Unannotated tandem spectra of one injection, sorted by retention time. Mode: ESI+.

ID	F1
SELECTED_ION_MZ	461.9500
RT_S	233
#mass, rel. int.
80.0549, 2905
87.0415, 574
89.0588, 9297
102.0674, 3552
117.0860, 490
124.0791, 3010
125.0927, 394
131.0700, 734
133.0841, 10000
138.9935, 351
144.0751, 330
146.0934, 1426
155.0979, 3979
164.1030, 1383
168.1108, 1202
175.0912, 468
177.1093, 6201
178.1158, 330
188.0995, 372
190.1246, 500
197.1199, 319
199.1242, 905
215.1266, 351
219.1210, 404
221.1378, 1735
233.8647, 351
234.9808, 319
251.0883, 309
265.1695, 894
301.1584, 404
319.1249, 372
327.2007, 521
447.3096, 351
458.9122, 319
459.2220, 606

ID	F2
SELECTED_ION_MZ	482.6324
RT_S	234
#mass, rel. int.
80.0550, 1141
89.0586, 7783
90.0589, 649
102.0682, 1477
117.0909, 604
121.0642, 369
124.0795, 1186
133.0846, 10000
144.0748, 2383
146.0942, 1241
151.1115, 470
155.0989, 1835
159.0510, 425
159.1135, 492
161.1154, 503
164.1021, 671
166.0893, 2036
175.0965, 917
176.0985, 392
177.1107, 4497
188.1037, 2103
191.0843, 358
199.1218, 1006
212.1342, 515
221.1122, 414
221.1403, 1152
235.8186, 414
265.1621, 425
269.7995, 403
283.1910, 392
318.0956, 447
353.2172, 626
363.1276, 392
371.2199, 582
416.1412, 414

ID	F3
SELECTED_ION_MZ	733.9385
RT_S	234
#mass, rel. int.
87.0434, 2661
89.0584, 5625
124.0829, 1009
133.0827, 5444
149.0218, 917
177.1103, 3394
188.1025, 978
210.1176, 1223
221.1320, 887
223.1512, 826
304.1127, 1132
315.0635, 917
327.2119, 917
355.4207, 887
360.1346, 887
395.2200, 917
512.1259, 948
578.2188, 1499
592.9586, 856
597.0258, 948
603.8730, 887
623.0192, 826
663.7236, 826
720.5286, 1009
722.9493, 2568
725.4194, 2629
725.9172, 1009
726.9315, 917
731.3167, 1865
731.4642, 5381
731.8515, 978
731.9605, 5288
732.4135, 826
733.9426, 10000

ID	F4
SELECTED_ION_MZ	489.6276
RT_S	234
#mass, rel. int.
80.0545, 735
89.0596, 10000
90.0642, 630
102.0679, 761
111.0735, 486
113.0595, 525
124.0808, 1746
131.0557, 775
133.0842, 6929
146.0942, 1602
155.0970, 1351
164.1034, 709
166.0888, 2284
175.0823, 945
177.1111, 5693
178.1124, 1011
185.7814, 499
188.1021, 2717
189.0518, 512
190.0902, 551
190.1175, 459
199.1217, 1746
204.7740, 525
207.1042, 486
207.7857, 525
210.1141, 1181
221.1357, 1732
238.1621, 486
239.1507, 472
243.1536, 787
254.1401, 1234
257.8087, 538
265.1606, 761
339.7142, 577
391.2070, 538
451.1988, 577

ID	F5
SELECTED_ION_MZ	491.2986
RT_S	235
#mass, rel. int.
80.0541, 1246
87.0423, 1122
89.0592, 5518
90.0629, 645
102.0670, 1509
111.0716, 387
124.0790, 2769
131.0702, 377
133.0849, 10000
135.0896, 344
144.0766, 1069
146.0932, 2749
155.0982, 3599
166.0877, 1055
168.1066, 625
175.0917, 439
177.1117, 5933
188.1034, 573
199.1229, 945
221.1389, 1732
232.1236, 430
243.1539, 387
254.1479, 482
265.1629, 463
353.2250, 305
488.5310, 320
489.2370, 778

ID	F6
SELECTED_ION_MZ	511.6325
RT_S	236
#mass, rel. int.
80.0544, 3196
87.0424, 1213
89.0587, 10000
117.0718, 592
124.0795, 887
133.0852, 6641
134.0890, 1050
144.0754, 1569
146.0927, 2263
147.0435, 547
155.0984, 1124
166.0887, 4348
168.1053, 725
177.1112, 5103
188.1039, 1346
199.1227, 4260
210.1151, 1198
215.1266, 3433
221.1366, 2174
243.1542, 1257
254.1435, 1671
265.1644, 843
305.1771, 606
353.2168, 592
393.2093, 533
437.2374, 562
443.2730, 651
506.2884, 1065
507.3070, 769
509.3619, 518

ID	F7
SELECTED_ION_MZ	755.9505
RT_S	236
#mass, rel. int.
80.0519, 1605
89.0589, 4541
102.0660, 3303
130.0691, 2156
133.0834, 2615
141.0746, 1652
145.1026, 1376
173.0818, 1376
177.1113, 3853
199.1342, 2385
221.1404, 3533
229.0845, 1284
287.1750, 1284
293.2213, 1697
309.1906, 1467
320.8598, 1467
323.1313, 1560
339.0551, 1238
370.1155, 1926
406.2449, 1284
425.7032, 1331
433.7134, 1926
437.0927, 1514
481.2429, 1467
492.2269, 1238
515.3201, 1652
516.4449, 1284
571.6470, 1697
585.3262, 1560
637.4263, 1467
659.3353, 1605
747.4312, 4817
753.4931, 2568
753.8548, 1422
753.9641, 3350
755.9498, 10000

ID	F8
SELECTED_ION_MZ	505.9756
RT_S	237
#mass, rel. int.
80.0550, 786
87.0425, 693
89.0599, 8960
90.0639, 637
102.0674, 1857
107.0698, 316
124.0795, 3638
125.0790, 371
131.0670, 612
133.0843, 10000
134.0882, 569
142.0863, 390
144.0747, 544
146.0947, 3040
155.0985, 3545
164.0994, 396
166.0894, 928
168.1060, 1318
175.0968, 1114
177.1107, 6880
178.1123, 526
188.1044, 811
199.1235, 2810
210.1117, 668
221.1365, 2585
243.1526, 1102
265.1595, 934
276.1614, 458
279.8418, 476
309.1895, 464
415.2420, 495
503.3050, 365

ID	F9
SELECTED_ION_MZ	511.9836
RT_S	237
#mass, rel. int.
80.0554, 775
87.0422, 605
89.0595, 10000
102.0676, 2009
103.0774, 629
115.0746, 508
124.0787, 1005
131.0721, 1089
133.0854, 7061
144.0794, 521
145.0781, 533
155.0992, 1549
166.0872, 1501
168.1054, 1138
175.0918, 763
177.1111, 6162
178.1124, 569
188.1036, 1089
199.1282, 2228
206.7940, 448
210.1197, 1187
215.1290, 1114
221.1392, 2046
235.7742, 412
239.1573, 557
243.1547, 763
254.1440, 775
257.8138, 484
265.1675, 666
271.1660, 412
279.8195, 533
309.1826, 581
354.7048, 412
371.2281, 811
437.2202, 508
497.3030, 641

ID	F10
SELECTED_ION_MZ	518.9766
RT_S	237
#mass, rel. int.
80.0535, 2422
89.0592, 9277
124.0808, 1242
131.0670, 1118
133.0844, 10000
134.0853, 911
144.0748, 1242
145.0671, 1160
146.0903, 2319
155.0990, 1553
166.0638, 1035
166.0885, 3562
169.1031, 952
177.1098, 6211
188.1050, 3250
199.1270, 1677
206.7771, 807
210.1150, 1221
221.1173, 2319
232.1469, 891
239.1494, 973
243.1512, 1677
250.7987, 828
254.1435, 1180
276.1499, 1490
279.8221, 1677
302.8216, 849
310.1477, 911
331.1956, 952
351.1775, 807
379.9244, 931

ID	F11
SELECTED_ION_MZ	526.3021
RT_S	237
#mass, rel. int.
87.0419, 1299
89.0584, 8262
91.0677, 1326
117.0920, 2321
124.0857, 1326
133.0853, 10000
134.0888, 1906
144.0747, 1437
146.0884, 1603
155.1002, 2874
166.0886, 1492
177.1111, 6216
188.1017, 2515
199.1333, 1243
210.1164, 4614
221.1101, 2734
221.1382, 1354
225.0844, 1105
232.1289, 1906
243.1229, 1105
249.1169, 1105
251.0867, 1299
263.1627, 1299
265.1682, 1437
287.1784, 3010
348.0411, 1381
459.4712, 1381
511.9540, 1133
518.9866, 1492
520.9623, 1437

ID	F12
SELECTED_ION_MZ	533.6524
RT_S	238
#mass, rel. int.
89.0587, 10000
99.8543, 766
103.0376, 1028
124.0809, 1707
133.0844, 6851
144.0753, 1378
155.0953, 1116
161.0649, 1226
166.0900, 2734
173.1268, 788
177.1099, 5166
178.1131, 744
188.1019, 4661
195.1275, 809
197.7663, 788
199.1298, 1028
200.1257, 1532
210.1157, 2778
221.1357, 5098
230.1074, 744
232.1259, 1466
242.1522, 766
243.1475, 1138
254.1431, 3086
265.1584, 1160
275.1501, 897
276.1542, 963
277.8128, 1270
437.2411, 788
521.3481, 809

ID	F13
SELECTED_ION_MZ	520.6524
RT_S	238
#mass, rel. int.
80.0545, 1862
87.0424, 1399
89.0592, 9727
90.0617, 936
102.0668, 3635
113.0945, 355
115.0723, 532
117.0922, 699
124.0807, 2444
131.0675, 601
133.0850, 10000
134.0878, 729
144.0754, 611
146.0931, 1882
151.0762, 483
155.0989, 1595
165.0672, 374
165.1074, 473
166.0903, 1754
168.1071, 1212
175.0964, 433
177.1113, 6670
178.1147, 1389
187.0959, 374
188.1082, 719
190.1260, 345
199.1230, 2473
210.1151, 562
221.1377, 2079
232.1329, 1153
243.1558, 512
265.1631, 1271
266.1659, 374
309.1979, 374
368.9576, 364
459.2797, 463

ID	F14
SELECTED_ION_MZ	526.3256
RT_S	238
#mass, rel. int.
80.0547, 2917
87.0450, 1742
89.0585, 10000
90.0603, 860
103.0786, 860
109.0996, 860
124.0802, 2986
131.0692, 1289
133.0847, 9751
144.0748, 814
155.0985, 1606
166.0880, 1312
168.1084, 1901
177.1113, 3982
186.0782, 883
188.1022, 1697
195.0696, 1357
199.1265, 1877
221.1387, 2761
222.1376, 928
243.1527, 1471
260.1607, 814
265.1650, 1108
276.1580, 905
283.1764, 995
293.1502, 769
309.1857, 995
337.1890, 1154
342.8878, 769
353.2127, 1335
394.7155, 860
437.1131, 860
483.1427, 1131
503.3520, 814
518.3243, 995
523.2985, 792

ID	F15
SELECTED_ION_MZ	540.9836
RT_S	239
#mass, rel. int.
80.0540, 1317
87.0480, 801
89.0583, 10000
102.0648, 1743
103.0413, 1032
117.0906, 1050
124.0805, 3113
133.0849, 7422
143.0696, 1423
144.0745, 1299
146.0907, 2473
155.0147, 765
155.0982, 2367
166.0876, 1406
175.0955, 1032
177.1104, 8970
187.1002, 765
188.1029, 3826
199.1260, 3826
210.1133, 1477
210.1338, 1263
215.1266, 3203
221.1391, 2917
232.1283, 3701
233.7883, 1121
235.8017, 872
243.1560, 1797
254.1509, 1032
265.1609, 1334
298.1770, 765
300.1861, 1103
310.2018, 765
429.2661, 747
465.2617, 890
485.2906, 801
533.6703, 1282

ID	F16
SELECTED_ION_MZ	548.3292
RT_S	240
#mass, rel. int.
80.0557, 1680
89.0589, 5508
102.0669, 1599
124.0799, 1335
131.0680, 911
133.0846, 10000
146.0941, 1781
155.0990, 3218
161.0918, 729
166.0701, 709
166.0894, 1194
168.1027, 1073
177.1107, 5103
188.1040, 2429
189.0447, 1012
195.7729, 870
199.1245, 1235
210.1130, 1620
211.1172, 789
221.1388, 5303
236.1240, 1356
244.1527, 931
254.1381, 709
257.8147, 688
287.1784, 952
298.1700, 1335
315.1913, 668
337.2010, 749
367.8701, 688
371.2721, 668
386.2276, 789
419.1977, 688
429.1116, 769
472.2566, 709
509.2395, 769
528.3218, 830

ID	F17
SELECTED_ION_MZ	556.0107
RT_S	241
#mass, rel. int.
80.0543, 2010
89.0599, 9219
102.0648, 2350
103.0403, 1462
109.0553, 1566
124.0839, 1566
126.0054, 1410
133.0851, 10000
134.0862, 887
144.0754, 1488
145.0810, 1122
155.1018, 1462
162.1055, 940
168.1041, 1488
177.1102, 8042
186.1136, 887
199.1261, 2350
210.1048, 1044
221.1363, 2297
223.1216, 1044
227.1259, 1384
230.1540, 1071
235.7934, 940
236.1335, 1332
239.1485, 1097
254.1488, 1880
257.9785, 1071
273.1597, 887
285.8542, 940
288.0611, 940
307.1709, 862
362.1506, 862
402.3187, 992
497.3445, 887
530.0432, 992
542.6472, 887

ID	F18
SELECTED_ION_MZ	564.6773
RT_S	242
#mass, rel. int.
80.0542, 2571
89.0585, 8706
113.0583, 1013
124.0785, 2233
133.0841, 10000
135.0904, 1013
152.0811, 563
155.0981, 3320
168.1056, 975
177.1109, 7148
186.1210, 544
189.1169, 582
190.0916, 769
190.1162, 769
199.1193, 3040
210.1234, 600
217.1194, 600
221.1433, 2101
232.1299, 1388
240.1512, 769
243.1535, 1407
245.8639, 657
256.9760, 676
265.1618, 1520
276.1576, 1201
279.8105, 769
295.6875, 994
374.1521, 563
441.2628, 900
480.0514, 563
515.2752, 694
522.1010, 713
525.3387, 600
539.0863, 807
552.9817, 582
562.3033, 563

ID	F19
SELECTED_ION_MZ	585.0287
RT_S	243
#mass, rel. int.
89.0581, 3975
116.0455, 548
117.0927, 883
124.0787, 636
133.0847, 10000
134.0893, 565
138.0683, 778
139.0659, 548
145.1015, 548
147.0645, 565
155.0910, 1378
166.1413, 671
168.0333, 778
177.1106, 2438
178.1155, 1255
188.1024, 972
198.9526, 565
199.1232, 831
215.1289, 548
221.1399, 2544
232.1281, 1166
243.1557, 972
254.1411, 1007
265.1676, 671
276.1591, 1201
287.9487, 583
310.2051, 618
320.1811, 813
473.2660, 636
529.3281, 565
538.4328, 865
558.0217, 1307
570.3087, 671
578.0348, 707
581.2837, 548
581.6429, 689

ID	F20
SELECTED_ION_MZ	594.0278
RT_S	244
#mass, rel. int.
80.0606, 513
87.0399, 919
89.0592, 4309
102.0659, 1504
111.0708, 585
117.0841, 668
124.0801, 1647
131.0715, 1014
133.0842, 10000
134.0874, 1205
144.0849, 1265
146.0938, 1014
155.0993, 2172
161.1155, 728
166.0862, 871
167.0418, 537
175.0965, 501
177.1102, 8257
178.1171, 680
199.1239, 2590
210.1147, 895
221.1391, 3914
232.1399, 513
243.1508, 1599
253.1353, 501
257.8141, 645
265.1645, 1575
287.1656, 537
395.2188, 1182
431.2432, 740
511.1989, 1635
512.2253, 1301
529.2256, 728
575.3635, 501
591.3063, 716
592.3254, 704

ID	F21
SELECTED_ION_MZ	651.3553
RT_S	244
#mass, rel. int.
89.0593, 1869
102.0690, 584
116.9176, 584
144.0709, 748
158.0844, 561
159.0043, 561
168.0915, 677
183.1045, 841
234.1502, 818
254.1421, 584
263.1465, 537
266.0836, 537
289.1623, 631
291.0921, 654
303.1824, 748
331.6519, 934
338.2073, 724
372.2273, 561
406.1574, 561
422.0343, 888
430.2224, 608
449.2146, 748
513.3364, 1005
539.0878, 561
543.0502, 654
557.3022, 537
565.1624, 537
598.1906, 537
610.2508, 608
629.0112, 677
629.3593, 701
638.3785, 818
648.7818, 701
649.4146, 748
649.8542, 701
651.3609, 10000

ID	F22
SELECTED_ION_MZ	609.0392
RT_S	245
#mass, rel. int.
80.0537, 1544
89.0589, 5371
102.0680, 1163
124.0804, 4185
131.0683, 1298
133.0846, 10000
142.0879, 1029
146.0975, 984
154.9872, 760
155.0985, 1722
156.1037, 783
160.1224, 917
177.1103, 8052
178.1202, 1006
187.9184, 895
188.1098, 739
190.1181, 716
199.1247, 4094
203.0292, 783
221.1378, 3669
243.1500, 2192
254.1419, 1298
256.9730, 739
265.1640, 1252
279.8405, 850
301.8532, 962
315.1023, 806
353.2186, 806
509.1657, 1029
527.1733, 1677
552.3220, 739
555.4036, 760
584.0853, 806
587.2059, 917
606.9482, 783
607.3243, 828

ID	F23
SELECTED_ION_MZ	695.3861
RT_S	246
#mass, rel. int.
85.0303, 652
89.0588, 1730
116.0001, 562
117.0676, 854
133.0921, 539
142.1438, 607
150.9349, 696
157.0887, 652
177.1130, 899
215.1367, 539
245.0723, 539
248.1014, 539
255.1749, 584
260.1557, 584
295.6992, 539
296.2020, 742
299.0975, 562
348.8790, 899
357.2126, 674
363.1423, 876
399.1638, 584
431.2306, 674
513.1611, 742
519.2010, 742
559.8333, 562
577.1193, 674
600.0686, 674
622.0272, 1438
622.4859, 584
633.6347, 652
650.3154, 719
674.3057, 607
675.4025, 787
679.4124, 742
693.4927, 629
695.3829, 10000

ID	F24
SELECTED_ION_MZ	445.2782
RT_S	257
#mass, rel. int.
89.0607, 918
117.0901, 918
139.0764, 854
144.0533, 538
159.0804, 728
167.0480, 981
179.0869, 854
181.0808, 633
187.0298, 728
187.1456, 728
200.0833, 949
203.1048, 759
215.0945, 728
227.0354, 728
236.8745, 665
241.1559, 949
245.2236, 728
247.1661, 538
255.0888, 633
286.2040, 1044
309.0277, 1044
339.0074, 791
373.0430, 949
379.1511, 696
389.2915, 665
400.2860, 665
401.1358, 665
405.2834, 949
417.1147, 759
422.2277, 601
423.1161, 570
433.0521, 696
443.1765, 791
443.2595, 1266
445.2830, 10000

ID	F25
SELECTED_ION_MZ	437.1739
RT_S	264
#mass, rel. int.
89.0505, 597
99.0801, 818
109.0998, 708
117.0729, 708
118.0766, 974
119.0812, 597
125.9928, 575
131.0841, 575
135.1097, 818
139.1169, 775
145.0989, 553
148.1232, 553
159.1135, 974
160.0805, 708
171.0650, 708
175.1086, 575
177.1293, 641
235.1311, 974
249.1175, 663
253.1894, 597
285.0895, 597
299.1416, 775
300.2195, 863
303.1360, 597
316.7844, 730
346.2133, 575
359.2207, 575
371.1171, 575
374.0511, 575
377.1522, 1239
378.1808, 708
379.1689, 686
402.2797, 575
412.1940, 775
435.2129, 1615
437.1795, 10000

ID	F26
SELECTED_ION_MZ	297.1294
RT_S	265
#mass, rel. int.
76.0853, 473
95.0869, 1039
125.0954, 397
133.0906, 851
140.1186, 510
147.0610, 567
156.0331, 567
177.1183, 378
186.1417, 718
204.8856, 359
215.1320, 927
229.1496, 718
237.1050, 1153
239.2413, 586
257.2545, 699
261.8486, 775
262.1213, 416
273.0697, 359
275.1125, 302
278.2199, 359
279.1643, 435
284.1159, 529
284.3305, 321
295.1502, 889
297.1325, 10000

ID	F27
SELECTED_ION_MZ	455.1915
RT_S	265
#mass, rel. int.
99.0786, 714
108.1114, 1615
121.0978, 683
131.0863, 1056
133.0972, 1490
137.0989, 1056
151.0641, 1118
157.0998, 807
160.1201, 901
163.1023, 963
175.1023, 963
175.1213, 1056
186.2202, 901
201.0897, 1025
215.1061, 807
221.1529, 931
225.1671, 839
234.1458, 776
249.0156, 901
250.1877, 1025
261.1897, 807
322.2606, 714
335.1678, 901
339.2670, 1615
357.2826, 6147
358.2762, 1957
395.1853, 776
410.2192, 931
411.8131, 931
434.0757, 745
435.2741, 714
445.0268, 776
453.1909, 1305
453.2546, 1428
453.3048, 714
455.1877, 10000

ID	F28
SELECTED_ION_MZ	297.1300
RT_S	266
#mass, rel. int.
95.0854, 519
139.1130, 857
151.0343, 728
159.1131, 519
169.0672, 598
195.0914, 779
196.9741, 493
215.1267, 1195
229.0017, 519
237.0845, 416
238.1039, 675
250.9326, 416
273.0782, 649
279.2326, 416
295.1486, 1637
297.1280, 10000

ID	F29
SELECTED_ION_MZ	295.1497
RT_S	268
#mass, rel. int.
81.0663, 493
95.0489, 533
133.0992, 473
135.1121, 592
136.1190, 671
136.9287, 395
153.1228, 434
156.1049, 414
159.0985, 572
162.9727, 552
167.9092, 769
199.0487, 493
213.1142, 454
213.1431, 533
220.9398, 572
231.1694, 355
235.1311, 1538
236.1396, 395
254.9844, 493
255.2103, 473
262.1399, 572
276.1441, 473
283.1400, 493
290.0898, 395
293.2110, 454
295.1487, 10000

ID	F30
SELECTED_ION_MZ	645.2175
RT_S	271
#mass, rel. int.
89.0364, 561
123.1157, 795
161.1179, 724
211.1347, 771
212.0883, 608
213.0516, 584
221.9658, 561
233.1691, 911
234.1437, 677
250.1317, 561
282.0581, 561
309.1848, 561
355.1227, 608
356.1577, 677
357.1763, 748
385.1065, 1332
393.7487, 864
395.0660, 677
403.0906, 608
425.1458, 537
433.9062, 934
441.3442, 584
445.2360, 608
482.9713, 561
523.2252, 561
542.8173, 654
548.3611, 981
581.3470, 561
594.7071, 748
601.2743, 701
612.7238, 537
614.2402, 584
630.8419, 1052
640.9786, 654
643.2639, 608
645.2151, 10000

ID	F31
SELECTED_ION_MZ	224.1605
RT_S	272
#mass, rel. int.
95.0860, 444
100.0744, 241
163.0584, 342
165.0522, 418
167.9681, 304
177.9520, 418
190.9959, 507
200.9791, 203
207.0303, 367
209.0258, 253
219.8769, 393
220.1101, 203
224.1605, 10000

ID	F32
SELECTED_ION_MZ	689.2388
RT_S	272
#mass, rel. int.
133.0849, 1565
146.0989, 1028
149.0154, 818
161.0931, 795
177.1063, 561
177.1579, 537
199.1231, 654
208.0647, 584
245.2037, 514
267.1092, 818
276.1489, 561
426.3935, 911
430.1104, 608
437.2138, 677
454.2365, 584
465.0815, 818
474.1361, 584
493.2592, 514
516.2936, 1168
530.2879, 608
567.7901, 514
576.2342, 514
577.0688, 677
585.1939, 701
589.6730, 514
602.3632, 724
603.1353, 818
625.2116, 724
625.9804, 537
653.0695, 701
670.2508, 537
685.2917, 677
686.8328, 631
687.3404, 537
687.4429, 561
689.2449, 10000

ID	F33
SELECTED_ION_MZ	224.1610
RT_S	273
#mass, rel. int.
95.0853, 655
133.0986, 497
147.1205, 542
165.1300, 677
166.0815, 384
178.9995, 767
182.0184, 429
189.0364, 429
191.0081, 474
201.0008, 677
207.0310, 767
209.9913, 429
211.0045, 519
224.1609, 10000

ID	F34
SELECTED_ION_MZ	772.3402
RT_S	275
#mass, rel. int.
133.0884, 2448
167.0869, 623
177.1098, 1085
193.0491, 5312
221.1494, 901
235.1079, 693
265.1570, 716
281.1026, 1293
321.6593, 623
325.1227, 554
341.0637, 1085
361.1891, 693
368.1717, 693
375.2038, 878
385.0926, 10000
386.0883, 4412
387.0981, 739
388.1385, 577
410.2067, 577
411.1140, 623
413.9722, 716
429.1201, 2056
430.1166, 808
473.1528, 924
476.8829, 739
557.1879, 646
587.3564, 646
597.0079, 693
659.3312, 577
676.2488, 1339
696.3509, 623
697.0494, 739
755.2983, 1639
756.3436, 1016
757.3270, 670
772.3358, 6650

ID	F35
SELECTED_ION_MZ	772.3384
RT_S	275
#mass, rel. int.
117.0923, 553
133.0875, 2411
155.0596, 533
173.1330, 553
185.1323, 613
193.0492, 3735
194.0556, 1344
215.0292, 672
225.0526, 533
281.0941, 909
339.2513, 573
341.0651, 1127
359.0793, 830
385.0882, 9248
386.1003, 1779
387.1072, 553
419.2097, 573
431.2890, 573
471.6560, 811
473.1309, 889
499.0065, 672
500.5517, 870
529.3401, 712
561.2068, 909
583.5614, 593
648.0203, 553
671.5687, 553
701.3933, 553
755.3185, 3972
756.3131, 1364
757.3239, 751
768.3676, 751
769.4645, 811
770.2238, 593
770.4458, 593
772.3401, 10000

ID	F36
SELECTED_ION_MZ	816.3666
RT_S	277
#mass, rel. int.
89.0619, 1132
133.0843, 947
187.0374, 716
191.0677, 693
193.0474, 1917
194.0496, 670
215.0278, 601
227.1231, 601
235.0886, 670
237.0687, 623
281.0993, 901
341.0617, 1132
342.0662, 601
359.0659, 1548
385.0878, 9956
386.0998, 1571
429.0294, 831
429.1173, 1316
436.2156, 623
473.1388, 854
474.1432, 808
495.2235, 623
561.0303, 693
580.2656, 670
592.1859, 762
616.3013, 670
628.1185, 601
630.3123, 716
689.2916, 970
694.3002, 646
722.4367, 623
788.1473, 646
799.3145, 1293
802.4870, 716
813.2557, 1155
816.3682, 10000

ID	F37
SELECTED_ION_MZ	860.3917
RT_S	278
#mass, rel. int.
89.0597, 1938
133.0840, 1462
149.0260, 1293
159.1127, 919
193.0486, 1938
220.1462, 919
281.0988, 919
283.1372, 850
286.1432, 884
298.1900, 1122
315.0770, 816
318.2382, 919
324.1816, 850
325.0638, 816
361.0581, 919
385.0349, 1293
385.0948, 10000
386.0925, 2620
429.1320, 1803
436.2446, 816
441.1506, 986
455.1743, 1055
477.2969, 1497
479.5392, 1021
483.2592, 1224
483.4051, 1088
507.2810, 816
517.1959, 952
561.2000, 1462
569.2637, 850
707.3418, 884
748.9613, 1055
806.9071, 1190
843.3745, 2891
844.5239, 884
860.3958, 8027

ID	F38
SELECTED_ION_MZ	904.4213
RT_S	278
#mass, rel. int.
89.0581, 1747
129.0647, 658
133.0789, 988
170.1049, 886
191.0685, 1013
193.0500, 1570
197.1636, 836
205.0805, 658
205.0988, 633
205.1536, 810
237.0722, 1620
284.1087, 962
309.1908, 836
341.0783, 608
363.2165, 886
385.0918, 10000
386.1203, 1215
397.2401, 759
400.8180, 608
417.1202, 734
429.1214, 2532
430.1204, 911
455.1368, 658
457.1066, 608
459.9000, 734
473.1407, 2556
484.8501, 633
518.1671, 633
566.2566, 633
605.2140, 633
750.5133, 684
806.4555, 709
843.5042, 608
887.2185, 658
887.3998, 1823
904.4169, 6909

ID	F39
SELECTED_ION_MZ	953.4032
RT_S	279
#mass, rel. int.
187.1094, 721
194.0534, 790
215.0832, 558
226.1047, 628
237.0760, 1093
238.0849, 558
335.1030, 558
351.0904, 581
357.7057, 721
373.1396, 581
385.0928, 1395
386.0954, 814
387.1480, 628
395.2016, 628
429.1183, 605
430.1134, 1814
453.9492, 814
455.2193, 605
467.1025, 558
499.0735, 651
516.0967, 605
539.1769, 721
541.2322, 628
562.0583, 558
642.0028, 628
695.2535, 651
717.2309, 837
729.7355, 790
791.9851, 837
871.3128, 674
874.7986, 698
886.8829, 767
933.3927, 674
949.4512, 1163
951.4397, 651
953.4036, 10000

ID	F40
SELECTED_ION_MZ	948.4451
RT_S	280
#mass, rel. int.
132.1057, 1115
133.0853, 2170
151.1124, 968
158.1225, 939
177.1102, 880
187.1494, 850
193.0497, 850
283.2706, 1232
317.1537, 909
341.0578, 1642
359.0814, 2844
377.0950, 733
385.0926, 3694
385.1450, 733
387.1021, 939
414.9401, 909
425.6781, 880
429.1124, 4956
451.0478, 909
473.1532, 968
555.1888, 792
566.7435, 821
572.2725, 1320
583.4628, 792
596.3276, 880
699.2471, 792
730.3285, 939
833.8178, 733
847.2678, 733
862.3650, 792
931.3046, 1027
931.4117, 762
932.4152, 1378
945.4548, 850
946.2993, 1115
948.4421, 10000

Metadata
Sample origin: Homo sapiens
MS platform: maXis impact HD
Material: stool (fecal swab)
Extract: 90% ethanol-water
Method: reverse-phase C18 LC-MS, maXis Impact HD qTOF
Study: American Gut Phase 1 - Metabolomics
Tags: human, stool, fecal, metabolome
MassIVE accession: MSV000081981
